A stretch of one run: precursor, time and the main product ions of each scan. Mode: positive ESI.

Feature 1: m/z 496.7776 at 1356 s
MZ|Height
184.1571|28
258.0233|2
443.1796|6
478.4431|100
479.4489|23

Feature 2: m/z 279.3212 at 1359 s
MZ|Height
149.1198|38
201.1040|16
205.1155|13
215.2415|4
219.1313|100
222.2420|4
261.0545|8

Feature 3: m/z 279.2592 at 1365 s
MZ|Height
149.1092|41
201.0981|13
205.1434|5
219.1497|100
237.1484|2

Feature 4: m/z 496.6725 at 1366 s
MZ|Height
184.1592|26
185.1303|3
419.4290|4
478.4395|100
479.3837|8

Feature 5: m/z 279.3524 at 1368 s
MZ|Height
121.0859|3
149.1754|20
161.1802|4
187.1790|3
201.0693|20
205.0830|17
219.0899|100
219.2699|12
243.2755|4
261.1334|4
261.3286|3

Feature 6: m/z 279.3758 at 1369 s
MZ|Height
149.1256|29
181.1793|4
191.2343|4
201.1003|23
205.1341|17
219.0936|100
225.0544|2
237.1794|5
263.1483|4

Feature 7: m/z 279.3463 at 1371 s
MZ|Height
138.1481|3
149.0802|42
167.1484|3
201.0638|14
205.0785|10
218.1798|2
219.1136|100
220.0858|3
223.1809|3
260.1168|2
261.3049|3

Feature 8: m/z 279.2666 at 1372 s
MZ|Height
149.0860|39
173.0545|5
201.1303|14
204.9474|5
205.1613|6
219.0956|100
221.1792|2
260.1170|2
261.1799|4

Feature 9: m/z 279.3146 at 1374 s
MZ|Height
149.1013|29
149.9913|2
201.1611|21
205.0319|9
205.2556|5
219.1507|100
220.1794|3
221.2731|6
243.0909|3
260.2422|3
261.2350|10

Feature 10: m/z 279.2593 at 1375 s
MZ|Height
149.0914|40
175.1795|3
201.1221|14
204.7800|4
205.1542|9
215.1795|3
216.1169|3
219.1390|100
223.0863|5
263.3045|3
276.8982|3

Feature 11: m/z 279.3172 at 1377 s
MZ|Height
137.0550|2
149.1163|25
173.1795|3
201.1134|15
205.1761|23
219.1220|100
219.7764|4
223.1482|5
261.2733|3

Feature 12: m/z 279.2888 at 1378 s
MZ|Height
149.0958|57
159.1694|3
167.1430|2
173.1098|9
190.0232|2
191.1504|3
201.1432|14
204.0856|2
205.1857|21
215.1477|3
219.1288|100
220.0069|5
220.1974|2
237.2734|3
251.3043|2

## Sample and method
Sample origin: Tithonia diversifolia
Extract: methanol:water 7:3
Method: positive mode, ion trap
Material: leaves
Dataset: C.lacinia e T. diversifolia
Keywords: LC-MS, Chlosyne lacinia, Tithonia diversifolia
Repository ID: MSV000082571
